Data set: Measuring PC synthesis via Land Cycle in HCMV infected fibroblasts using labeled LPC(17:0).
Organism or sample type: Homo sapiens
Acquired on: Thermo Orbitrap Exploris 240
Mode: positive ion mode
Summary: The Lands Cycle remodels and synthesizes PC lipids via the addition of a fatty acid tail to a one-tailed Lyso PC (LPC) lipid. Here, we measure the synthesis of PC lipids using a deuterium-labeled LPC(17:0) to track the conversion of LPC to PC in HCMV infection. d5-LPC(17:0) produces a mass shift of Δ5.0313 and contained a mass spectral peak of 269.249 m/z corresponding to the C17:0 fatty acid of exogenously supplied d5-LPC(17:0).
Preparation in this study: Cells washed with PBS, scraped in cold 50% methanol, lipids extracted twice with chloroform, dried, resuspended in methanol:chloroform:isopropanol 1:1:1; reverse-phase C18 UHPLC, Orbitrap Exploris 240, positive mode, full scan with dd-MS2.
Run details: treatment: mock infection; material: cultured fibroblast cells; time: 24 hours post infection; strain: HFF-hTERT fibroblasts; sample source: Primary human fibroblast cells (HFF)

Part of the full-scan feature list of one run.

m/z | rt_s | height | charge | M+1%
657.5853 | 533 | 1.7e5 | - | -
848.6958 | 533 | 1.7e5 | - | -
586.5925 | 533 | 1.3e5 | - | -
748.7346 | 533 | 1.2e5 | - | -
826.7125 | 533 | 1.2e5 | 1 | 76
664.6235 | 533 | 9.4e4 | 1 | 54
944.7105 | 533 | 8.6e4 | - | -
1037.6350 | 533 | 8.5e4 | 1 | 60
575.5012 | 533 | 8.2e4 | - | -
681.6866 | 533 | 8.2e4 | - | -
786.7186 | 533 | 8.1e4 | - | -
453.3939 | 533 | 1.0e6 | 1 | 28
684.6138 | 533 | 8.5e5 | 1 | 44
426.3660 | 533 | 2.9e5 | - | -
669.5777 | 533 | 1.9e5 | - | -
663.4947 | 533 | 1.9e5 | - | -
810.6372 | 533 | 1.7e5 | - | -
358.3680 | 533 | 8.6e4 | - | -
724.6455 | 533 | 8.5e4 | - | -
715.5094 | 534 | 1.4e5 | 1 | 35
577.5172 | 534 | 1.2e5 | - | -
537.5228 | 535 | 1.2e5 | - | -
845.6824 | 535 | 7.7e5 | - | -
481.4251 | 535 | 7.3e5 | 1 | 31
1295.1456 | 535 | 1.9e5 | 1 | 82
625.5405 | 535 | 1.5e5 | - | -
706.6715 | 535 | 1.3e5 | 1 | 41
692.6367 | 535 | 1.3e5 | - | -
811.6405 | 535 | 1.2e5 | - | -
555.5346 | 535 | 1.2e5 | - | -
766.6554 | 535 | 9.5e4 | - | -
674.6255 | 536 | 8.5e5 | 1 | 42
696.6077 | 536 | 6.0e5 | 1 | 51
1318.2328 | 536 | 5.0e5 | 1 | 107
612.6078 | 536 | 4.9e5 | 1 | 42
692.6665 | 536 | 3.9e5 | 1 | 46
707.7023 | 536 | 3.9e5 | 1 | 63
686.5846 | 536 | 3.4e5 | 1 | 48
738.5987 | 536 | 3.3e5 | 1 | 49
721.7184 | 536 | 2.4e5 | 1 | 43
1297.2541 | 536 | 2.2e5 | - | -
789.7623 | 536 | 1.6e5 | - | -
732.5815 | 536 | 1.3e5 | - | -
733.6989 | 536 | 1.3e5 | - | -
800.5684 | 536 | 1.1e5 | - | -
815.6351 | 536 | 9.0e4 | - | -
652.5875 | 536 | 8.6e4 | - | -
828.6840 | 536 | 4.2e5 | 1 | 47
774.7492 | 536 | 3.1e5 | - | -
761.7303 | 536 | 2.1e5 | 1 | 52
695.6110 | 536 | 1.3e5 | - | -
714.6184 | 536 | 1.1e5 | - | -
903.7031 | 536 | 9.8e4 | - | -
728.5690 | 536 | 9.2e4 | - | -
847.6809 | 536 | 8.1e4 | - | -
1267.1495 | 537 | 1.0e6 | 1 | 107
829.7160 | 537 | 7.6e5 | 1 | 56
793.7571 | 537 | 2.0e5 | 1 | 71
852.6477 | 537 | 1.9e5 | 1 | 57
1244.0620 | 537 | 1.7e5 | 1 | 86
844.7309 | 537 | 1.4e5 | 1 | 39
851.6990 | 537 | 1.2e5 | - | -
688.6410 | 537 | 1.2e5 | - | -
1293.1476 | 537 | 1.2e5 | - | -
264.2685 | 537 | 9.9e4 | - | -
854.6611 | 537 | 9.2e4 | 1 | 54
707.5421 | 537 | 9.0e4 | - | -
313.2737 | 538 | 9.5e5 | 1 | 24
687.5148 | 538 | 5.1e5 | 1 | 46
852.6834 | 538 | 4.8e5 | - | -
742.6725 | 538 | 4.7e5 | 1 | 43
597.5454 | 538 | 3.4e5 | 1 | 56
677.4860 | 538 | 1.5e5 | - | -
755.5028 | 538 | 1.4e5 | - | -
696.6499 | 538 | 1.2e5 | 1 | 53
749.4854 | 538 | 1.0e5 | - | -
635.5012 | 538 | 5.9e5 | 1 | 45
641.5829 | 538 | 2.5e5 | - | -
1211.1105 | 538 | 2.1e5 | 1 | 77
658.5782 | 538 | 2.1e5 | - | -
628.5864 | 538 | 1.8e5 | - | -
671.6374 | 538 | 1.6e5 | - | -
663.5342 | 538 | 1.6e5 | 1 | 56
902.7007 | 538 | 1.5e5 | - | -
1009.8036 | 538 | 1.4e5 | 1 | 69
681.4990 | 538 | 1.4e5 | - | -
704.5045 | 538 | 1.3e5 | - | -
816.5754 | 538 | 9.4e4 | - | -
679.4303 | 538 | 8.1e4 | - | -
676.6601 | 539 | 3.6e5 | 1 | 41
853.6870 | 540 | 2.6e5 | - | -
680.7031 | 540 | 1.2e5 | - | -
396.3321 | 540 | 7.6e4 | - | -
606.6186 | 541 | 4.0e5 | 1 | 36
603.5330 | 541 | 1.8e5 | 1 | 45
563.5398 | 541 | 1.4e5 | 1 | 41
784.6663 | 541 | 1.3e5 | 1 | 75
868.7609 | 541 | 8.7e4 | 1 | 59
664.5877 | 541 | 7.4e5 | 1 | 43
748.6818 | 541 | 4.6e5 | 1 | 46
878.6995 | 541 | 3.8e5 | 1 | 72
646.6108 | 541 | 1.8e5 | 1 | 39
823.6778 | 541 | 1.2e5 | - | -
682.6708 | 541 | 1.1e5 | 1 | 64
624.6290 | 542 | 6.7e5 | 1 | 46
669.5430 | 542 | 3.9e5 | 1 | 52
339.2894 | 542 | 2.7e5 | 1 | 23
725.7479 | 542 | 1.0e5 | 1 | 60
674.6455 | 543 | 7.0e5 | 1 | 47
786.6373 | 543 | 3.4e5 | 1 | 58
710.6658 | 543 | 3.0e5 | 1 | 50
668.6552 | 543 | 3.0e5 | 1 | 50
775.7672 | 543 | 2.2e5 | 1 | 54
768.6900 | 543 | 1.3e5 | 1 | 73
690.6372 | 543 | 1.1e5 | 1 | 63
713.5302 | 543 | 1.0e5 | - | -
623.5605 | 543 | 1.0e5 | - | -
683.6380 | 543 | 8.4e4 | - | -
782.7030 | 543 | 7.9e4 | - | -
666.6396 | 543 | 7.7e4 | - | -
689.5495 | 543 | 7.7e4 | - | -
656.6350 | 543 | 4.8e5 | 1 | 45
696.6271 | 543 | 3.1e5 | 1 | 44
808.6192 | 543 | 1.5e5 | 1 | 52
661.5165 | 543 | 1.3e5 | 1 | 43
632.6345 | 545 | 8.2e5 | 1 | 46
675.5536 | 545 | 6.6e5 | 1 | 38
740.6768 | 545 | 4.1e5 | 1 | 55
682.6347 | 545 | 2.0e5 | - | -
733.7548 | 545 | 1.6e5 | 1 | 59
822.6744 | 545 | 1.4e5 | - | -
690.6036 | 545 | 1.0e5 | 1 | 64
792.6706 | 545 | 9.3e4 | - | -
896.7103 | 545 | 6.6e5 | 1 | 59
772.2740 | 545 | 5.9e5 | 1 | 73
672.6267 | 545 | 4.6e5 | 1 | 49
751.7655 | 545 | 4.2e5 | 1 | 45
509.4565 | 545 | 1.8e5 | 1 | 48
777.7627 | 545 | 1.4e5 | 1 | 53
752.6766 | 545 | 1.0e5 | 1 | 51
654.6173 | 545 | 8.7e4 | - | -
636.6291 | 546 | 1.2e6 | 1 | 45
658.6111 | 546 | 5.9e5 | 1 | 54
737.7498 | 546 | 5.2e5 | 1 | 55
840.7294 | 546 | 1.7e5 | - | -
862.7113 | 546 | 1.7e5 | 1 | 57
723.7339 | 546 | 9.5e4 | 1 | 57
812.6526 | 547 | 3.1e5 | 1 | 53
920.7104 | 547 | 3.0e5 | 1 | 69
708.6291 | 547 | 2.1e5 | 1 | 38
720.6866 | 547 | 1.3e5 | 1 | 43
834.6345 | 548 | 1.2e5 | 1 | 52
644.6341 | 549 | 3.8e5 | 1 | 53
471.2142 | 549 | 9.6e4 | - | -
678.6033 | 549 | 7.5e4 | 1 | 51
662.6450 | 550 | 5.9e5 | 1 | 48
666.6034 | 550 | 3.6e5 | 1 | 46
671.5604 | 550 | 2.2e5 | 1 | 52
763.7662 | 550 | 1.9e5 | 1 | 54
750.6975 | 550 | 2.0e5 | 1 | 52
858.6940 | 550 | 1.1e5 | 1 | 54
631.5661 | 550 | 8.9e4 | 1 | 53
278.2454 | 552 | 7.6e4 | - | -
684.6309 | 552 | 5.8e5 | 1 | 57
593.5505 | 552 | 5.7e5 | 1 | 44
633.5432 | 552 | 4.6e5 | 1 | 41
649.5922 | 552 | 3.0e5 | 1 | 49
628.5871 | 552 | 2.6e5 | 1 | 40
689.5849 | 552 | 1.3e5 | 1 | 51
865.7136 | 552 | 7.9e4 | 1 | 56
843.7317 | 553 | 5.7e5 | 1 | 46
712.6818 | 553 | 5.2e5 | 1 | 43
854.6995 | 553 | 2.0e5 | - | -
804.6847 | 553 | 2.0e5 | 1 | 52
884.7102 | 553 | 1.5e5 | 1 | 55
631.6137 | 553 | 1.3e5 | 1 | 41
768.7238 | 553 | 1.2e5 | 1 | 64
690.6757 | 553 | 1.2e5 | 1 | 44
946.7256 | 553 | 9.3e4 | - | -
676.6606 | 553 | 8.5e4 | 1 | 60
906.2594 | 555 | 7.6e5 | 1 | 85
830.6638 | 555 | 7.2e5 | 1 | 54
852.6459 | 555 | 3.4e5 | 1 | 55
874.6248 | 555 | 1.4e5 | 1 | 55
638.6445 | 555 | 1.4e5 | 1 | 46
878.6614 | 557 | 8.5e4 | 1 | 66
682.6713 | 557 | 1.2e5 | 1 | 47
856.6794 | 558 | 2.0e5 | 1 | 57
855.7032 | 558 | 1.2e5 | - | -
676.6409 | 560 | 4.2e5 | 1 | 47
709.7184 | 560 | 2.2e5 | 1 | 56
734.5975 | 560 | 7.7e4 | - | -
777.7603 | 560 | 7.2e5 | 1 | 52
737.7496 | 560 | 6.9e5 | 1 | 52
694.6821 | 560 | 2.1e5 | 1 | 45
740.6151 | 560 | 2.0e5 | 1 | 45
614.6232 | 560 | 2.0e5 | 1 | 51
776.7657 | 560 | 2.0e5 | - | -
1322.2652 | 560 | 1.8e5 | 1 | 108
688.6004 | 560 | 1.8e5 | 1 | 53
723.7338 | 560 | 1.4e5 | 1 | 40
795.7728 | 560 | 1.3e5 | 1 | 42
763.7467 | 560 | 1.2e5 | 1 | 50
710.6448 | 560 | 9.7e4 | 1 | 58
716.6338 | 560 | 9.6e4 | 1 | 48
697.6282 | 560 | 7.8e4 | - | -
791.7777 | 561 | 8.8e4 | - | -
694.6523 | 561 | 7.6e4 | 1 | 40
830.6995 | 562 | 4.3e5 | 1 | 56
780.5515 | 562 | 2.8e5 | 1 | 55
679.4309 | 562 | 2.8e5 | 1 | 60
684.6131 | 562 | 2.2e5 | - | -
880.7147 | 562 | 1.9e5 | - | -
846.6949 | 562 | 1.8e5 | 1 | 51
735.7141 | 562 | 9.2e4 | - | -
658.6495 | 562 | 1.0e6 | 1 | 48
803.7779 | 562 | 1.4e5 | 1 | 55
763.7663 | 562 | 1.1e5 | - | -
702.6575 | 562 | 1.0e5 | - | -
698.6420 | 563 | 5.0e5 | 1 | 55
777.7817 | 563 | 4.4e5 | 1 | 78
481.4250 | 563 | 3.7e5 | - | -
692.6185 | 563 | 1.0e5 | - | -
675.5535 | 564 | 1.1e6 | 1 | 43
691.5273 | 564 | 8.1e4 | - | -
740.6763 | 565 | 9.7e5 | 1 | 52
482.4287 | 565 | 1.6e5 | - | -
697.6094 | 565 | 1.4e5 | - | -
773.5039 | 565 | 1.3e5 | - | -
1323.2134 | 565 | 1.3e5 | 1 | 108
464.3735 | 565 | 9.1e4 | - | -
467.2620 | 565 | 7.6e4 | - | -
1300.1230 | 565 | 4.0e5 | 1 | 90
732.5330 | 565 | 3.0e5 | 1 | 52
922.7253 | 565 | 2.4e5 | 1 | 55
851.5204 | 565 | 1.5e5 | 1 | 80
812.7513 | 565 | 1.4e5 | - | -
537.1653 | 565 | 1.3e5 | - | -
285.2788 | 565 | 9.9e4 | - | -
531.2717 | 565 | 9.2e4 | - | -
669.6136 | 566 | 1.1e6 | - | -
686.6100 | 566 | 6.8e5 | 1 | 39
784.7194 | 566 | 5.6e5 | 1 | 63
783.5339 | 566 | 5.3e5 | 1 | 49
656.6181 | 566 | 5.1e5 | 1 | 41
509.4563 | 566 | 4.9e5 | 1 | 31
656.5826 | 566 | 4.7e5 | 1 | 37
705.5165 | 566 | 4.6e5 | 1 | 28
724.6805 | 566 | 4.2e5 | 1 | 71
709.5291 | 566 | 4.1e5 | 1 | 48
856.7151 | 566 | 3.8e5 | 1 | 52
728.6601 | 566 | 3.4e5 | 1 | 43
704.6910 | 566 | 3.0e5 | 1 | 70
1316.1356 | 566 | 2.8e5 | 1 | 81
769.7087 | 566 | 2.8e5 | - | -
1032.8804 | 566 | 2.7e5 | - | -
777.5160 | 566 | 2.7e5 | 1 | 51
1037.8350 | 566 | 2.5e5 | 1 | 85
685.6162 | 566 | 2.4e5 | - | -
483.2718 | 566 | 2.0e5 | - | -
735.5732 | 566 | 2.0e5 | - | -
700.6277 | 566 | 1.9e5 | - | -
1023.7471 | 566 | 1.9e5 | - | -
845.5032 | 566 | 1.8e5 | - | -
629.5542 | 566 | 1.7e5 | - | -
783.7243 | 566 | 1.6e5 | - | -
1340.1148 | 566 | 1.5e5 | 1 | 93
1216.0285 | 566 | 1.5e5 | - | -
800.5228 | 566 | 1.3e5 | - | -
713.5477 | 566 | 1.3e5 | 1 | 64
814.7131 | 566 | 1.2e5 | - | -
690.5695 | 566 | 9.9e4 | - | -
1188.0000 | 566 | 9.9e4 | - | -
371.3154 | 566 | 9.6e4 | - | -
661.6177 | 566 | 9.2e4 | - | -
516.3318 | 566 | 9.1e4 | - | -
537.5350 | 566 | 8.7e4 | - | -
948.7407 | 566 | 8.2e4 | - | -
470.3685 | 566 | 8.0e4 | - | -
691.5648 | 567 | 3.1e5 | 1 | 47
814.6670 | 567 | 1.8e5 | 1 | 57
1005.7361 | 567 | 1.5e5 | 1 | 53
454.3734 | 567 | 1.3e5 | - | -
881.7185 | 567 | 1.2e5 | - | -
299.0617 | 567 | 9.5e4 | - | -
620.5610 | 567 | 9.2e4 | - | -
735.7695 | 567 | 7.8e4 | - | -
634.6495 | 568 | 4.2e5 | 1 | 56
846.2921 | 568 | 2.9e5 | 1 | 68
652.6601 | 570 | 8.8e5 | 1 | 40
674.6428 | 570 | 2.3e5 | 1 | 40
696.6865 | 570 | 2.1e5 | 1 | 51
668.6189 | 570 | 9.3e4 | - | -
754.7845 | 570 | 8.6e4 | - | -
718.6689 | 570 | 8.0e4 | - | -
736.6608 | 570 | 7.7e4 | - | -
878.7446 | 571 | 1.5e5 | 1 | 61
660.6655 | 571 | 1.2e5 | 1 | 48
962.8383 | 571 | 9.2e4 | - | -
678.6766 | 572 | 1.5e5 | 1 | 46
664.6605 | 574 | 3.1e5 | 1 | 48
765.7811 | 574 | 1.3e5 | 1 | 56
980.2781 | 574 | 6.8e5 | 1 | 94
646.6499 | 574 | 2.6e5 | 1 | 42
686.6424 | 574 | 1.9e5 | 1 | 37
694.6351 | 574 | 1.1e5 | 1 | 42
840.6838 | 574 | 9.1e4 | 1 | 78
288.9219 | 577 | 1.3e5 | - | -
703.5852 | 579 | 3.9e5 | 1 | 57
768.7079 | 579 | 3.8e5 | 1 | 45
904.7603 | 579 | 2.9e5 | 1 | 64
988.8541 | 579 | 2.0e5 | 1 | 77
741.6801 | 579 | 1.4e5 | - | -
862.7494 | 579 | 1.3e5 | 1 | 70
924.7404 | 579 | 1.1e5 | - | -
946.8426 | 579 | 1.1e5 | 1 | 71
509.4563 | 579 | 1.1e5 | 1 | 37
909.7157 | 579 | 8.8e4 | 1 | 82
750.5598 | 579 | 8.2e4 | - | -
740.7128 | 579 | 1.6e5 | 1 | 48
621.5818 | 579 | 8.8e4 | - | -
661.5744 | 580 | 7.8e4 | 1 | 35
893.7209 | 582 | 1.1e5 | - | -
710.7024 | 583 | 1.1e5 | 1 | 57
973.8622 | 584 | 1.0e5 | - | -
888.7653 | 586 | 2.0e5 | 1 | 66
967.8207 | 587 | 9.9e4 | 1 | 86
930.7760 | 587 | 9.8e4 | 1 | 87
678.6762 | 587 | 4.7e5 | 1 | 46
660.6655 | 587 | 2.6e5 | 1 | 50
700.6583 | 587 | 2.3e5 | 1 | 44
779.7966 | 587 | 1.6e5 | 1 | 55
972.8589 | 587 | 1.4e5 | - | -
880.7602 | 588 | 1.8e5 | - | -
964.8539 | 588 | 1.3e5 | - | -
874.7251 | 588 | 9.7e4 | 1 | 60
885.7154 | 588 | 8.4e4 | - | -
920.3116 | 589 | 9.4e4 | - | -
921.3129 | 589 | 9.3e4 | 1 | 78
636.6656 | 589 | 8.0e4 | 1 | 52
858.7308 | 589 | 7.8e4 | 1 | 72
881.7636 | 590 | 1.0e5 | - | -
732.7227 | 592 | 9.0e4 | 1 | 46
537.4875 | 592 | 8.2e4 | - | -
703.5850 | 593 | 7.6e5 | 1 | 43
1054.2970 | 593 | 6.5e5 | 1 | 105
768.7073 | 593 | 5.9e5 | 1 | 47
670.6345 | 593 | 4.2e5 | 1 | 46
740.6765 | 593 | 3.2e5 | 1 | 59
509.4563 | 593 | 1.5e5 | 1 | 29
914.7806 | 593 | 1.1e5 | 1 | 70
725.6408 | 593 | 9.8e4 | - | -
635.5973 | 594 | 5.3e5 | 1 | 49
754.7284 | 594 | 5.0e5 | 1 | 53
675.5899 | 594 | 4.6e5 | 1 | 44
900.7413 | 594 | 2.8e5 | 1 | 55
1390.9745 | 594 | 1.0e5 | 1 | 105
998.8742 | 594 | 8.2e4 | 1 | 80
926.7571 | 594 | 1.2e5 | 1 | 60
740.7124 | 594 | 1.0e5 | - | -
864.7648 | 595 | 9.1e4 | 1 | 68
696.6501 | 595 | 8.5e4 | 1 | 64
724.7178 | 596 | 1.9e5 | 1 | 48
680.6916 | 596 | 1.4e5 | 1 | 44
911.7309 | 596 | 3.8e5 | 1 | 67
906.7756 | 597 | 1.0e6 | 1 | 60
990.8694 | 598 | 5.2e5 | 1 | 75
976.8509 | 598 | 1.1e5 | 1 | 56
913.7382 | 598 | 8.4e4 | - | -
855.7434 | 600 | 2.4e5 | 1 | 59
1417.9944 | 601 | 1.0e5 | - | -
722.6664 | 602 | 9.1e4 | - | -
895.7362 | 603 | 4.6e5 | 1 | 60
932.7914 | 603 | 2.6e5 | 1 | 78
1416.9897 | 603 | 1.1e5 | - | -
937.7469 | 603 | 1.0e5 | 1 | 78
724.5276 | 603 | 9.2e4 | - | -
890.7809 | 604 | 1.1e6 | 1 | 61
974.8745 | 604 | 9.9e5 | 1 | 70
1016.8849 | 604 | 2.3e5 | 1 | 61
960.8585 | 604 | 1.9e5 | 1 | 70
932.8282 | 604 | 1.1e5 | 1 | 63
882.7746 | 605 | 9.4e4 | 1 | 47
886.7508 | 606 | 8.7e4 | 1 | 43
679.6030 | 606 | 7.8e4 | - | -
970.8410 | 608 | 9.4e4 | - | -
687.6764 | 608 | 7.8e4 | 1 | 53
916.7964 | 608 | 2.6e5 | 1 | 68
1000.8901 | 608 | 2.0e5 | 1 | 68
766.7077 | 608 | 1.2e5 | 1 | 65
738.7336 | 608 | 1.1e5 | 1 | 41
921.7520 | 608 | 1.1e5 | 1 | 70
969.8355 | 608 | 9.4e4 | - | -
1443.0050 | 608 | 9.0e4 | 1 | 85
810.7549 | 609 | 4.9e5 | 1 | 56
731.6163 | 609 | 2.0e5 | 1 | 44
383.3308 | 610 | 1.2e5 | 1 | 35
908.7914 | 611 | 8.6e5 | 1 | 65
1128.3157 | 611 | 5.1e5 | 1 | 104
913.7452 | 611 | 3.5e5 | 1 | 55
